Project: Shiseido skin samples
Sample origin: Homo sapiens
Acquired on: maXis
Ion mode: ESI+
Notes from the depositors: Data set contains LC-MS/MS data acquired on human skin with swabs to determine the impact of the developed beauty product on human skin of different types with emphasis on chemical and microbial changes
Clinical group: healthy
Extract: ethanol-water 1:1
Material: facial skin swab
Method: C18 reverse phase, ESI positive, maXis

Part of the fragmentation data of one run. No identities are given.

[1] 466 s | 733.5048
133.0871,"4"
162.9253,"2"
167.1087,"2"
177.1147,"3"
195.1201,"3"
255.2340,"4"
298.2699,"2"
311.2579,"2"
311.2922,"15"
355.3180,"2"
356.3272,"2"
393.3092,"2"
421.2611,"3"
441.3030,"3"
443.3865,"2"
449.2368,"2"
450.2322,"2"
450.3055,"3"
452.2866,"2"
519.2860,"2"
553.4736,"3"
573.4092,"3"
579.4191,"2"
631.0485,"2"
692.0334,"2"
694.5081,"2"
697.3704,"2"
710.4237,"2"
726.4684,"4"
730.5679,"2"
730.9047,"2"
731.4551,"2"
731.5174,"3"
733.5071,"100"

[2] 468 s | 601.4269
103.0758,"1"
115.0762,"2"
235.1289,"1"
235.1602,"1"
247.2538,"1"
269.2501,"2"
283.1763,"1"
311.2892,"2"
321.2115,"1"
322.2380,"2"
339.2203,"3"
340.2246,"1"
370.7829,"1"
388.3645,"1"
414.1554,"1"
417.7438,"1"
424.7216,"1"
463.2913,"1"
483.9584,"1"
567.4414,"1"
569.3134,"1"
584.5532,"1"
587.2006,"1"
591.4146,"1"
599.7376,"1"
601.4305,"100"

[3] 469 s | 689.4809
131.0710,"2"
159.1248,"2"
177.1653,"1"
178.1143,"1"
266.1870,"2"
271.1552,"1"
283.1752,"3"
311.2946,"24"
312.2980,"2"
333.1797,"1"
333.2281,"2"
365.1443,"1"
368.2752,"1"
379.1871,"1"
405.2154,"2"
421.2416,"3"
441.2763,"1"
445.2607,"2"
487.3143,"2"
499.3873,"1"
609.2034,"1"
666.7416,"1"
673.3387,"1"
686.4880,"1"
687.4538,"1"
689.4836,"100"

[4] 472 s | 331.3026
135.1186,"18"
189.0079,"18"
279.1951,"10"
311.2922,"17"
313.2936,"16"
314.2842,"13"
331.3049,"100"

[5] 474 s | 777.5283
99.0895,"6"
117.0976,"7"
147.0962,"2"
177.1090,"6"
205.0826,"2"
233.1758,"6"
272.7018,"6"
283.2588,"3"
327.0936,"5"
381.2974,"4"
418.3114,"3"
453.7835,"3"
499.2032,"6"
535.7596,"3"
563.3725,"7"
588.2877,"4"
606.4270,"4"
609.3799,"4"
613.3643,"7"
624.9286,"3"
661.4532,"5"
686.4033,"6"
691.3803,"3"
703.2416,"5"
715.3989,"3"
740.3483,"5"
759.6241,"3"
773.4807,"2"
773.5898,"3"
774.5344,"4"
774.5864,"4"
774.7173,"7"
775.5234,"5"
777.5322,"100"

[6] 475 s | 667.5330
103.0770,"21"
109.0982,"17"
143.1059,"38"
145.1216,"100"
147.1014,"12"
163.1341,"27"
184.8886,"14"
201.1828,"17"
217.1776,"27"
217.1966,"15"
218.1838,"12"
236.1920,"16"
281.2563,"22"
285.2884,"16"
289.2342,"44"
290.2444,"29"
307.0914,"14"
307.2515,"19"
311.2803,"12"
312.3095,"23"
331.8661,"9"
359.2799,"13"
360.0311,"17"
364.1858,"13"
377.2903,"11"
380.3013,"14"
433.3578,"20"
450.2553,"12"
505.3403,"12"
530.3348,"20"
540.3784,"17"
550.1064,"14"
649.4843,"14"
665.4313,"23"
665.4651,"22"
667.5406,"23"

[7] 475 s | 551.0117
101.0720,"11"
133.9760,"18"
146.9810,"11"
163.0947,"12"
221.1436,"23"
225.2567,"14"
237.1519,"9"
237.9832,"7"
279.8767,"13"
306.1407,"15"
311.2984,"100"
312.3003,"43"
313.3072,"9"
324.3191,"12"
332.9704,"10"
345.9343,"8"
381.3002,"13"
464.2593,"13"
477.6854,"8"
500.3331,"13"
503.3089,"12"
512.7608,"16"
523.9547,"11"
535.4576,"11"
536.4253,"7"
537.0037,"13"
539.4994,"13"
548.3478,"18"

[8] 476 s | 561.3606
107.0722,"4"
133.0831,"7"
193.0853,"3"
241.0349,"3"
241.1399,"3"
251.0930,"3"
285.1560,"2"
292.1503,"2"
309.2712,"3"
310.2782,"3"
311.2940,"36"
312.2990,"20"
313.3033,"3"
351.2299,"3"
360.7961,"3"
373.3329,"2"
444.8814,"3"
462.2183,"3"
489.3822,"3"
518.7523,"3"
523.0500,"3"
525.3041,"2"
526.2938,"4"
527.3575,"3"
545.4019,"2"
550.3655,"3"
558.3531,"6"
558.4069,"14"
558.4792,"3"
558.8793,"4"
559.4156,"5"
561.3600,"100"

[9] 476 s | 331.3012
131.0855,"17"
176.0678,"23"
276.8921,"13"
294.2789,"15"
295.2788,"14"
303.8768,"10"
310.8279,"18"
313.3023,"13"
313.9857,"14"
327.7697,"9"
331.3051,"100"

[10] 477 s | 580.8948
123.0068,"19"
190.9005,"22"
242.8441,"18"
251.0236,"25"
273.2617,"22"
285.8190,"23"
311.2942,"100"
312.3098,"26"
329.3633,"4"
352.8301,"24"
396.8378,"8"
426.8153,"25"
518.7602,"17"
534.7725,"19"
546.6841,"27"
572.9201,"22"

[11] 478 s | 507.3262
111.1156,"4"
164.0750,"3"
184.8863,"9"
225.0437,"13"
250.1776,"19"
269.1017,"16"
276.9035,"10"
278.8957,"14"
283.2750,"13"
294.8925,"10"
300.8028,"11"
305.8665,"9"
311.2914,"35"
312.2987,"12"
327.2548,"12"
341.2344,"32"
349.2425,"15"
377.2155,"14"
399.3088,"20"
415.3820,"11"
421.2616,"12"
451.8572,"8"
458.7785,"12"
466.2635,"9"
470.9814,"12"
499.3496,"8"
505.3719,"10"
507.3217,"100"

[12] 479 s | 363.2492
95.0878,"4"
163.0775,"3"
231.0401,"3"
251.1214,"5"
270.1350,"3"
271.0791,"3"
305.1714,"2"
309.2278,"4"
315.8482,"3"
338.2437,"4"
360.9293,"2"
361.2745,"4"
361.3097,"3"
361.3647,"3"
363.2513,"100"

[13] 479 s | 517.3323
114.1328,"34"
175.0971,"22"
208.9069,"18"
223.1335,"7"
240.8846,"21"
242.1725,"20"
311.2925,"100"
315.7734,"5"
337.3062,"66"
373.3093,"24"
390.7057,"22"
393.2100,"24"
406.8290,"32"
479.4492,"34"
514.3931,"26"
515.3668,"33"

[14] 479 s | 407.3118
130.0318,"10"
140.0396,"7"
140.9571,"8"
237.1648,"9"
279.1854,"3"
355.2447,"5"
373.0173,"11"
384.2123,"7"
405.2626,"5"
407.3172,"100"

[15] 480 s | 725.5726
87.0458,"20"
129.0938,"25"
131.1069,"100"
133.0871,"21"
146.1233,"28"
149.1154,"17"
203.1456,"19"
203.1707,"48"
217.1729,"14"
218.1854,"24"
229.1048,"15"
233.1736,"31"
235.1918,"17"
260.2314,"15"
275.2181,"24"
276.2238,"15"
284.8214,"13"
347.2760,"27"
379.3113,"21"
381.7818,"32"
419.3582,"18"
420.3365,"15"
429.2041,"15"
481.3207,"23"
491.3933,"20"
529.3173,"23"
530.3383,"19"
563.4523,"14"
577.4329,"19"
663.0261,"16"
694.9522,"13"
697.4302,"17"
707.1367,"24"
709.9685,"16"
723.4044,"14"
725.5653,"61"

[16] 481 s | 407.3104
101.0604,"10"
140.0338,"12"
193.1047,"8"
248.9568,"7"
407.3120,"100"

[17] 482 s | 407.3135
140.0323,"10"
165.1086,"7"
251.2003,"8"
264.8080,"9"
292.8107,"8"
311.2882,"9"
365.1343,"6"
405.1679,"4"
407.3126,"100"

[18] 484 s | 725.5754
75.0458,"5"
103.0739,"8"
113.0939,"5"
115.1109,"5"
129.0897,"19"
131.1066,"100"
132.1099,"12"
143.1073,"5"
145.1228,"28"
149.1190,"33"
163.1290,"7"
203.1644,"81"
204.1685,"15"
215.1673,"5"
217.1798,"23"
221.1762,"13"
233.1781,"6"
275.2212,"79"
276.2273,"12"
289.2389,"14"
290.2382,"5"
293.2362,"10"
307.2436,"6"
347.2815,"46"
347.3871,"6"
348.2774,"6"
365.2872,"13"
419.3372,"20"
420.3388,"6"
437.3456,"13"
491.3949,"20"
492.3940,"7"
509.3981,"5"
653.5244,"6"
723.4725,"8"
725.5754,"56"

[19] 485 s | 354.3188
115.9593,"20"
118.0804,"3"
194.8624,"12"
209.1430,"30"
313.2850,"22"
330.8757,"5"
331.3044,"100"
331.8359,"8"
354.3150,"69"

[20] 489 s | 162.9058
105.0562,"37"
114.9511,"33"
116.9654,"27"
123.0567,"33"
132.9619,"52"
133.9754,"30"
162.9062,"100"

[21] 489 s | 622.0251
80.9461,"39"
102.0838,"24"
147.0983,"27"
229.9272,"41"
234.1850,"27"
255.1589,"47"
257.0122,"39"
274.9345,"25"
277.0908,"21"
291.9299,"25"
309.2873,"39"
309.8608,"17"
311.9405,"18"
316.9358,"31"
351.9521,"22"
352.9490,"22"
356.2171,"23"
374.2732,"14"
392.3065,"13"
395.3129,"18"
456.7694,"29"
475.9836,"25"
477.0064,"19"
478.0038,"35"
516.0281,"15"
540.0168,"27"
560.7126,"23"
576.0765,"27"
580.1216,"22"
584.7220,"18"
588.6189,"23"
597.3602,"16"
619.0989,"20"
619.4001,"35"
619.4405,"20"
622.0300,"100"

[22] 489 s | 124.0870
123.0452,"3"
123.0908,"15"
124.0313,"4"
124.0871,"100"

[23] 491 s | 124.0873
123.0896,"12"
124.0335,"5"
124.0868,"100"
124.1671,"1"

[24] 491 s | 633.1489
89.0880,"5"
184.9817,"14"
187.0936,"13"
227.0517,"25"
291.1534,"9"
291.2153,"18"
351.3193,"10"
360.2245,"16"
375.2075,"12"
421.3428,"11"
432.1495,"6"
437.4487,"2"
437.7814,"9"
439.6701,"5"
445.0431,"8"
446.1181,"11"
451.3892,"6"
486.7923,"22"
523.6664,"8"
540.6510,"18"
582.7480,"7"
585.7319,"8"
603.7236,"17"
611.0254,"6"
616.4108,"8"
623.3511,"9"
629.4318,"7"
631.4745,"21"
633.1572,"100"

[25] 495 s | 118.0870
117.9572,"26"
118.0866,"100"

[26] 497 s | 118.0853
85.0361,"22"
118.0861,"100"

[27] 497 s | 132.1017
86.0944,"100"
87.0994,"50"
112.0211,"79"
117.9595,"90"
118.9625,"10"
121.9557,"40"
124.9666,"59"
126.9738,"11"
132.1045,"84"

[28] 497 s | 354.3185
131.0930,"28"
192.1033,"16"
241.1605,"18"
288.8636,"17"
307.2526,"7"
312.9590,"27"
313.2955,"6"
329.2820,"17"
331.2987,"100"
332.3157,"28"
335.7854,"13"
336.9364,"17"
337.3096,"19"
345.3190,"22"
352.1773,"16"
354.3184,"73"

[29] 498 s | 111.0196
89.0036,"87"
97.0081,"100"

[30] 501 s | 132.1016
86.0956,"56"
115.9678,"29"
132.1040,"100"

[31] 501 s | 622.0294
157.1238,"11"
158.1255,"17"
229.1000,"9"
233.0781,"19"
233.1802,"11"
234.0814,"21"
236.1700,"8"
250.9314,"10"
252.8621,"4"
268.0877,"6"
283.1665,"5"
285.9472,"5"
301.1417,"21"
320.0864,"4"
354.9536,"9"
413.2673,"11"
413.2844,"12"
414.2704,"39"
415.9774,"8"
444.7688,"9"
467.0659,"9"
472.3720,"4"
486.7372,"10"
497.3253,"10"
517.3441,"10"
572.7714,"9"
577.5322,"8"
595.3544,"10"
616.4811,"5"
617.2834,"4"
619.9069,"15"
620.4242,"3"
622.0295,"100"

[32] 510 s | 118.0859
100.0087,"30"
118.0868,"100"

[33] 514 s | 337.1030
107.9670,"23"
198.1070,"7"
302.8795,"20"
335.1702,"19"
335.2178,"14"
337.1003,"100"

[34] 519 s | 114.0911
113.0697,"21"
114.0921,"100"
114.1614,"4"

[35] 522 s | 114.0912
113.0709,"14"
114.0902,"100"

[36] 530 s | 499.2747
160.9099,"6"
167.0275,"9"
184.8862,"9"
262.1993,"9"
266.0021,"5"
284.8162,"19"
285.8130,"13"
302.8262,"24"
403.3558,"9"
439.0768,"7"
453.1750,"8"
497.3865,"21"
499.2778,"100"

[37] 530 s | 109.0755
100.5114,"64"
100.5478,"63"
109.0745,"100"

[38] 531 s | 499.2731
202.0849,"15"
242.8505,"11"
270.2369,"11"
284.8156,"18"
302.8231,"12"
303.7999,"11"
304.8184,"7"
324.8057,"11"
340.8739,"3"
343.9202,"5"
344.2257,"5"
359.2063,"13"
392.7388,"10"
478.8138,"5"
481.4493,"9"
496.5984,"8"
497.2808,"14"
497.3762,"9"
497.5861,"9"
499.2717,"100"

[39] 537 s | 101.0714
100.0789,"10"
101.0719,"100"
101.1048,"11"

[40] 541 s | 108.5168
107.9640,"14"
108.0538,"94"
108.0817,"100"
